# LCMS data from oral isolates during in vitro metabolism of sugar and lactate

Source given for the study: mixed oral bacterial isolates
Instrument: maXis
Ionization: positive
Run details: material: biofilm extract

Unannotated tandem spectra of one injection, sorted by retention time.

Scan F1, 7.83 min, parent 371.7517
20-100%: m/z 360.016, 148.933, 349.004, 331.001, 300.083, 356.350, 120.975, 311.003, 237.206, 369.008

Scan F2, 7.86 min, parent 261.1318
20-100%: m/z 261.129
5-20%: m/z 161.140, 102.949, 202.940, 222.190, 219.104, 184.209, 204.147, 147.081, 166.946

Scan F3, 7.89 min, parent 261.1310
20-100%: m/z 261.130
5-20%: m/z 203.137, 198.963, 231.085, 217.211, 259.279, 259.128, 259.170, 222.183, 181.965

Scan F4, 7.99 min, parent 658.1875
20-100%: m/z 616.171, 617.176, 558.158, 618.176
5-20%: m/z 557.163, 614.166, 574.124, 565.833, 296.227, 640.991

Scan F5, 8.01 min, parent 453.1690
20-100%: m/z 453.167
5-20%: m/z 298.028, 106.904, 300.037, 370.037, 374.056, 341.241, 353.990, 416.233, 375.906

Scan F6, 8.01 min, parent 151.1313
20-100%: m/z 135.104, 134.097, 151.130
5-20%: m/z 136.106, 120.080
0-5%: m/z 137.113, 122.098, 93.071, 108.074, 149.101

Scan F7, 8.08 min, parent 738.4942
20-100%: m/z 437.191, 438.195
5-20%: m/z 644.026, 439.202
0-5%: m/z 573.181, 690.159, 679.737, 257.200, 358.069, 207.098

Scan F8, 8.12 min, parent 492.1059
20-100%: m/z 204.086, 492.103, 205.090
5-20%: m/z 172.116, 206.078, 409.472, 249.182, 196.941, 310.347, 431.181

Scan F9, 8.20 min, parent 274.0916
20-100%: m/z 139.135, 140.141
5-20%: m/z 106.068, 189.188, 169.971, 198.015, 96.086, 138.103, 193.994, 119.067

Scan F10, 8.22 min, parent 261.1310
20-100%: m/z 261.132
5-20%: m/z 259.281, 226.974, 178.995, 115.039, 201.161, 259.125, 187.042, 258.258, 233.199

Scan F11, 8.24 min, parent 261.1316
20-100%: m/z 261.132
5-20%: m/z 259.282, 110.973, 184.941, 258.283, 180.947, 222.185, 216.083, 136.927, 168.893

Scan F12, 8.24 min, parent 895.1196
20-100%: m/z 274.090, 139.135
5-20%: m/z 276.086, 275.088, 566.729, 795.490, 139.155, 244.079, 554.974, 160.106

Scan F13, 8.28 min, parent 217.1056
20-100%: m/z 217.103
5-20%: m/z 186.083, 195.085, 184.125, 136.918, 137.994, 186.126, 209.093, 116.051, 153.981

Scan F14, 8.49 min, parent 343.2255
20-100%: m/z 343.222, 341.202
5-20%: m/z 136.922, 291.931, 163.074, 262.945, 286.004, 242.957, 285.123, 132.930

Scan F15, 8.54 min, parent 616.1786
20-100%: m/z 616.175, 557.161, 558.165
5-20%: m/z 614.180, 499.147, 498.155, 555.162
0-5%: m/z 558.251, 544.153, 559.164

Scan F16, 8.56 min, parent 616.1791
20-100%: m/z 616.174, 557.161, 558.161
5-20%: m/z 543.134, 555.171, 614.172, 498.147, 429.212, 414.894, 415.888

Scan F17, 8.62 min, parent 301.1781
20-100%: m/z 301.175
5-20%: m/z 269.139, 166.987, 136.083, 173.052, 262.000, 256.212, 279.944, 257.900, 204.890

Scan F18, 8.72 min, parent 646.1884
20-100%: m/z 644.008, 646.186
5-20%: m/z 456.877
0-5%: m/z 493.768, 631.163, 341.220, 340.191, 124.083, 452.294, 243.134

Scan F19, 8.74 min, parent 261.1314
20-100%: m/z 261.131, 259.278
5-20%: m/z 203.141, 238.981, 217.194, 171.005, 215.078, 160.988, 207.046, 186.187

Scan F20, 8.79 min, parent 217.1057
20-100%: m/z 217.103
5-20%: m/z 170.106, 165.108, 136.929, 169.046, 206.108, 130.082, 178.080, 187.026, 114.917

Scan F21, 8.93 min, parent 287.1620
20-100%: m/z 287.161
5-20%: m/z 285.223, 133.065, 238.136, 173.091, 129.015, 119.089, 238.960, 285.274, 180.920

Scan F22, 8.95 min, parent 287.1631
20-100%: m/z 287.161
5-20%: m/z 269.199, 285.300, 185.093, 129.069, 216.939, 269.225, 121.065, 157.096, 184.079

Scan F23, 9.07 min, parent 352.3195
20-100%: m/z 352.319
5-20%: m/z 349.009, 207.958, 297.256, 331.891, 349.175, 309.289, 184.071, 338.662, 196.913

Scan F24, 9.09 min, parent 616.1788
20-100%: m/z 557.163, 616.177, 558.167, 343.222
5-20%: m/z 501.172, 560.473, 558.031, 555.176, 537.970, 181.019

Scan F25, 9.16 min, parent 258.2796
20-100%: m/z 258.279, 131.003, 202.046, 167.049, 175.031
5-20%: m/z 169.976, 178.958, 247.877, 214.947, 223.099

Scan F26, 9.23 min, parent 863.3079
20-100%: m/z 622.027, 242.282
5-20%: m/z 623.035, 243.286, 624.036, 506.085, 186.922, 331.964, 337.286, 172.123

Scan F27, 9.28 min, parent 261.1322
20-100%: m/z 261.130, 259.281
5-20%: m/z 207.095, 158.919, 234.069, 238.914, 239.964, 218.951, 164.967, 232.941

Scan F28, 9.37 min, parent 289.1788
20-100%: m/z 289.177
5-20%: m/z 287.234, 287.314, 187.113, 173.099, 146.881, 199.117, 211.147, 188.930, 261.074

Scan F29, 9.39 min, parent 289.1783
20-100%: m/z 289.177
5-20%: m/z 270.189, 287.311, 189.160, 213.988, 135.004, 249.880, 219.128, 259.013, 189.966

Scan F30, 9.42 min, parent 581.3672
20-100%: m/z 581.364, 309.190, 294.247
5-20%: m/z 307.168, 549.512, 310.175, 305.152, 297.174, 232.097, 315.183

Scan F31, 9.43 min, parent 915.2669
20-100%: m/z 294.240, 644.011
5-20%: m/z 295.244
0-5%: m/z 645.009, 429.740, 293.211, 406.004, 577.186, 377.107, 646.034

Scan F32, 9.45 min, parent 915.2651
20-100%: m/z 294.240
5-20%: m/z 644.010, 295.242
0-5%: m/z 645.012, 296.246, 294.729, 111.119, 158.962, 644.144, 621.371

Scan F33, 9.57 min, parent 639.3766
20-100%: m/z 365.134, 366.136, 639.376
5-20%: m/z 147.088, 234.139, 210.111, 298.902, 547.144, 598.006, 637.363

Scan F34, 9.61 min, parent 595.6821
20-100%: m/z 595.680, 243.150, 478.251, 371.160, 177.120
5-20%: m/z 232.128, 366.135, 592.490, 134.085, 265.157

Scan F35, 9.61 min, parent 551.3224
20-100%: m/z 551.318, 549.325, 495.251
5-20%: m/z 124.083, 336.914, 467.669, 523.273, 243.140, 145.017, 199.124

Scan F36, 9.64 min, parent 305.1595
20-100%: m/z 305.155
5-20%: m/z 198.912, 171.117, 187.108, 204.082, 201.161, 177.094, 216.924, 265.102, 288.260

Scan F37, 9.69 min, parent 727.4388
20-100%: m/z 381.110, 388.277, 177.115, 260.075, 589.553, 388.196, 365.133, 529.341, 317.246, 184.068

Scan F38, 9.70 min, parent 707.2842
20-100%: m/z 365.135
5-20%: m/z 366.139, 705.414
0-5%: m/z 644.003, 151.039, 177.114, 291.229, 668.066, 323.186, 463.250

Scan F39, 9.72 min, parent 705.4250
20-100%: m/z 705.416, 365.136, 366.139, 388.292, 644.013
5-20%: m/z 255.146, 102.065, 408.884, 701.045, 475.157

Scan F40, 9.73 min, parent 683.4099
20-100%: m/z 683.403, 341.207, 366.141, 365.131
5-20%: m/z 155.101, 172.108, 343.217, 359.233, 579.372, 221.148

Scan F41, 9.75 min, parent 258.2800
20-100%: m/z 258.280, 256.300
5-20%: m/z 139.113
0-5%: m/z 107.968, 131.103, 240.260, 91.053, 140.962, 156.889, 178.950

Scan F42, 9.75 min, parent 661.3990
20-100%: m/z 661.392, 362.913, 364.909, 365.133, 341.209
5-20%: m/z 646.662, 363.911, 380.929, 363.087, 659.390

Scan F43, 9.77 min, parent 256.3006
20-100%: m/z 256.299
5-20%: m/z 236.123, 215.926, 238.139, 186.920, 223.144, 117.071, 139.123, 224.096, 243.181

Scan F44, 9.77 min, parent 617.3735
20-100%: m/z 617.373, 540.005
5-20%: m/z 557.166, 133.086, 289.691, 614.993, 172.108, 322.978, 317.086, 287.939

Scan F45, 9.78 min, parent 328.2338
20-100%: m/z 328.233, 286.312, 326.215, 134.925, 235.136, 308.090, 156.956, 221.085, 311.326, 281.088

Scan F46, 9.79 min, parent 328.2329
20-100%: m/z 328.232, 286.306, 290.891, 278.076, 285.281, 326.292, 249.063, 155.886, 248.893, 255.916

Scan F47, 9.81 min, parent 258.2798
20-100%: m/z 258.278, 256.299
5-20%: m/z 209.940, 164.944, 161.135, 145.060, 192.912, 178.995
0-5%: m/z 236.912, 238.145

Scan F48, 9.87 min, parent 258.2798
20-100%: m/z 258.278
5-20%: m/z 256.295, 175.983, 239.145, 240.260, 256.253, 240.134, 128.966, 223.168, 163.974

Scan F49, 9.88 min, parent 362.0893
20-100%: m/z 362.087
5-20%: m/z 323.193, 301.143, 275.236, 172.113, 157.998, 228.080, 258.985, 342.250, 347.264

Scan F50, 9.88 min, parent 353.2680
20-100%: m/z 353.264
5-20%: m/z 335.302, 347.120, 296.279, 313.218, 314.212, 282.049, 277.111, 312.869, 344.293

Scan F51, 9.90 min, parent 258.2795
20-100%: m/z 258.279
5-20%: m/z 201.161, 198.915, 256.296, 223.171, 128.070, 155.087, 114.133, 131.086, 98.976

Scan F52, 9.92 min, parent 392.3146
20-100%: m/z 392.312, 149.021
5-20%: m/z 360.006, 246.054, 321.011, 234.919, 247.931, 312.018, 163.007, 371.766

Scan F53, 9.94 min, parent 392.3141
20-100%: m/z 392.312
5-20%: m/z 348.998, 390.295, 351.061, 271.180, 304.259, 317.001, 351.207, 184.071, 149.023

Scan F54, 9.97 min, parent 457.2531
20-100%: m/z 457.253, 285.136, 221.170
5-20%: m/z 236.157, 150.088, 108.042, 441.311, 317.810, 179.126, 419.215

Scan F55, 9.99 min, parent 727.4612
20-100%: m/z 727.459
5-20%: m/z 589.550, 724.535, 642.349, 684.883, 460.829, 419.259, 133.979, 601.774, 200.101

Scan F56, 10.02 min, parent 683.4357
20-100%: m/z 683.432
5-20%: m/z 597.315, 644.013
0-5%: m/z 623.139, 233.190, 375.251, 244.128, 420.756, 377.274, 339.263

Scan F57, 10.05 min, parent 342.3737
20-100%: m/z 342.371
5-20%: m/z 258.946, 264.267, 169.103, 324.364, 300.887, 163.078, 174.183, 298.338, 324.228

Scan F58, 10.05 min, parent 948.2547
20-100%: m/z 327.230, 328.231
5-20%: m/z 644.012, 325.213, 326.212, 523.774, 243.942, 777.712, 379.810, 329.239

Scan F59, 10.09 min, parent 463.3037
20-100%: m/z 463.300
5-20%: m/z 127.036, 337.155, 143.035, 150.130, 247.940, 111.042, 155.074, 157.076, 417.782

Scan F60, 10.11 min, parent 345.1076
20-100%: m/z 345.106, 156.138
5-20%: m/z 343.227, 157.143, 255.041, 256.136, 202.963, 343.370, 166.934, 190.120

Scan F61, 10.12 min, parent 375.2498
20-100%: m/z 375.249
5-20%: m/z 372.718, 127.885, 315.087, 291.935, 189.881, 258.901, 265.929, 172.117, 274.946

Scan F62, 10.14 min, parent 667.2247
20-100%: m/z 345.108, 346.110
5-20%: m/z 347.106, 345.240, 156.140, 346.279, 196.936, 344.231, 100.080, 157.143

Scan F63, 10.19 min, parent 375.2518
20-100%: m/z 375.251
5-20%: m/z 315.190, 166.977, 183.100, 232.914, 255.041, 123.008, 327.339, 175.071, 356.170

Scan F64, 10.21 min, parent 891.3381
20-100%: m/z 622.031, 270.316
5-20%: m/z 272.321, 271.325, 623.026, 624.038, 269.145, 817.634, 619.939, 273.328

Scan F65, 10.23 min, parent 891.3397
20-100%: m/z 622.027, 270.316
5-20%: m/z 623.029, 271.316, 540.008
0-5%: m/z 624.028, 620.905, 673.308, 226.960, 622.236

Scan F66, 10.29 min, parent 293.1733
20-100%: m/z 293.171
5-20%: m/z 257.220, 262.184, 203.920, 235.014, 210.925, 131.001, 209.961, 253.163, 181.051

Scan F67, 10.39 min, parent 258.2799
20-100%: m/z 258.279
5-20%: m/z 211.967, 101.950, 135.117, 163.081, 238.084, 219.172, 173.088, 179.003, 219.078

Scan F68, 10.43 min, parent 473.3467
20-100%: m/z 473.345
5-20%: m/z 471.258, 173.077, 219.001, 332.370, 426.804, 218.860, 253.901, 409.653, 306.018

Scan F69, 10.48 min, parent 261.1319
20-100%: m/z 261.131
5-20%: m/z 259.280, 145.946, 238.972, 259.074, 239.132, 194.933, 131.003, 119.957, 258.293

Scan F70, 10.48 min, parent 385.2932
20-100%: m/z 385.290, 327.229
5-20%: m/z 342.209, 301.001, 327.926, 337.206, 331.230, 325.216, 136.927, 329.272

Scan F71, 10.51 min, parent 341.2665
20-100%: m/z 341.267
5-20%: m/z 157.922, 243.827, 339.201, 339.346, 254.250, 105.033, 254.063, 258.946, 304.912

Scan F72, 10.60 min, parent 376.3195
20-100%: m/z 376.316
5-20%: m/z 231.909, 295.201, 306.175, 315.220, 351.180, 172.116, 175.073, 325.035, 325.099

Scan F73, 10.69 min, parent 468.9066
20-100%: m/z 468.904, 319.262, 338.236
5-20%: m/z 282.277, 308.224, 319.763, 356.247, 326.236, 339.239, 328.268

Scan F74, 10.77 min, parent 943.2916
20-100%: m/z 322.271, 644.006, 323.274
5-20%: m/z 324.284
0-5%: m/z 645.006, 372.184, 479.989, 338.245, 321.971, 326.216

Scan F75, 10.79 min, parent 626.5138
20-100%: m/z 329.242, 327.230, 623.024, 322.271, 323.272, 624.028, 328.234, 541.010, 325.215
5-20%: m/z 567.151

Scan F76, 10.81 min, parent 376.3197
20-100%: m/z 376.316, 249.104
5-20%: m/z 274.962, 329.293, 116.051, 329.245, 123.116, 136.111, 309.201, 273.134

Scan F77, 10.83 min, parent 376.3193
20-100%: m/z 376.317
5-20%: m/z 173.136, 355.224, 125.090, 309.163, 326.842, 182.038, 362.182, 295.116, 222.900

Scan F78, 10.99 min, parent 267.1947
20-100%: m/z 241.066, 213.040, 171.117, 253.076, 157.100, 185.131, 226.046, 240.059, 143.085, 213.162

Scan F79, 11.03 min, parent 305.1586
20-100%: m/z 305.156
5-20%: m/z 146.105, 133.105, 241.171, 145.104, 243.169, 218.975, 285.170, 216.947, 287.231

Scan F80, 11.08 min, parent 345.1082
20-100%: m/z 345.105, 156.138
5-20%: m/z 343.221, 100.071, 336.695, 333.191, 286.307, 242.924
0-5%: m/z 283.217, 285.180

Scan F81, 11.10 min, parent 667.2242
20-100%: m/z 345.105, 346.108, 156.138
5-20%: m/z 347.098
0-5%: m/z 605.907, 450.312, 307.988, 392.106, 100.077, 344.865

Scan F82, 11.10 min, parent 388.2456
20-100%: m/z 388.244, 345.107
5-20%: m/z 327.222, 347.100, 323.899, 347.246, 363.213, 301.914, 278.966, 386.409

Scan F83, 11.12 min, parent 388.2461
20-100%: m/z 388.245
5-20%: m/z 176.102, 133.089, 149.093, 177.163, 342.176, 386.283, 282.037, 194.114, 327.232

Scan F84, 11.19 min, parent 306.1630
20-100%: m/z 289.254, 287.251, 258.866, 145.104, 272.874, 248.997, 267.161, 175.139, 179.110, 304.297

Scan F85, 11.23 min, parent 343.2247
20-100%: m/z 343.224
5-20%: m/z 198.147, 173.075, 163.075, 286.317, 331.221, 341.207, 268.216, 225.167, 250.249

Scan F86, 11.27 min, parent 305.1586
20-100%: m/z 305.155
5-20%: m/z 303.316, 217.200, 251.860, 159.115, 149.157, 143.998, 227.214, 272.207, 288.230

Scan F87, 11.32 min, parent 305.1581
20-100%: m/z 305.157, 303.230
5-20%: m/z 159.115, 167.992, 175.967, 237.145, 208.883, 287.242, 278.950, 145.101

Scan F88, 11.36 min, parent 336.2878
20-100%: m/z 336.286
5-20%: m/z 114.067, 172.117, 184.076, 294.189, 293.190, 324.099, 313.204, 221.115, 138.996

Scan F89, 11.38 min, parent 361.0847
20-100%: m/z 172.116, 116.053
5-20%: m/z 158.015, 226.953, 169.106, 118.044, 125.988, 173.122, 134.943, 158.960

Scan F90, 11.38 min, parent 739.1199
20-100%: m/z 172.116, 401.022, 739.115, 116.052, 403.019
5-20%: m/z 173.118, 421.024, 402.026, 399.187
0-5%: m/z 404.024

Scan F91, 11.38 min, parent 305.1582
20-100%: m/z 305.156
5-20%: m/z 173.133, 107.970, 179.179, 208.076, 303.224, 288.250, 119.082, 159.118, 195.171

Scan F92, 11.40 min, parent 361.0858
20-100%: m/z 172.115, 116.052
5-20%: m/z 173.122, 174.111, 254.252
0-5%: m/z 135.008, 97.992, 322.264, 184.076, 214.087

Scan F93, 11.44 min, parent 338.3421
20-100%: m/z 172.115
5-20%: m/z 173.118, 174.119, 338.342, 116.052, 297.215, 278.249, 118.049, 184.075, 321.321

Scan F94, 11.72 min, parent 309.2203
20-100%: m/z 309.216
5-20%: m/z 133.098, 173.112, 252.043, 136.123, 174.900, 226.948, 268.290, 231.764, 285.002

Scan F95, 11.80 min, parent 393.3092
20-100%: m/z 393.309
5-20%: m/z 226.218, 342.232, 180.035, 346.901, 186.077, 195.879, 391.204, 107.964, 202.032

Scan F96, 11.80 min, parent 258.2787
20-100%: m/z 258.278, 220.022, 231.204
5-20%: m/z 164.081, 256.269, 245.128, 251.917, 240.276, 241.270, 253.997

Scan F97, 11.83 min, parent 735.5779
20-100%: m/z 184.074, 185.076, 732.573, 590.559, 735.575
5-20%: m/z 731.597, 733.602, 732.610, 692.756, 226.949

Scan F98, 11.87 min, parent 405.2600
20-100%: m/z 337.268, 338.273, 405.256
5-20%: m/z 265.246, 339.274, 301.672
0-5%: m/z 273.140, 334.267, 402.264, 334.762

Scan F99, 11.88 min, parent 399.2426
20-100%: m/z 399.240, 381.225
5-20%: m/z 321.209, 230.242, 337.266, 172.114, 339.223, 363.252, 116.056, 255.124

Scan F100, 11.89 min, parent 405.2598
20-100%: m/z 337.270, 338.274
5-20%: m/z 172.119, 339.268, 387.243, 405.264, 184.073, 248.247
0-5%: m/z 172.082, 265.259
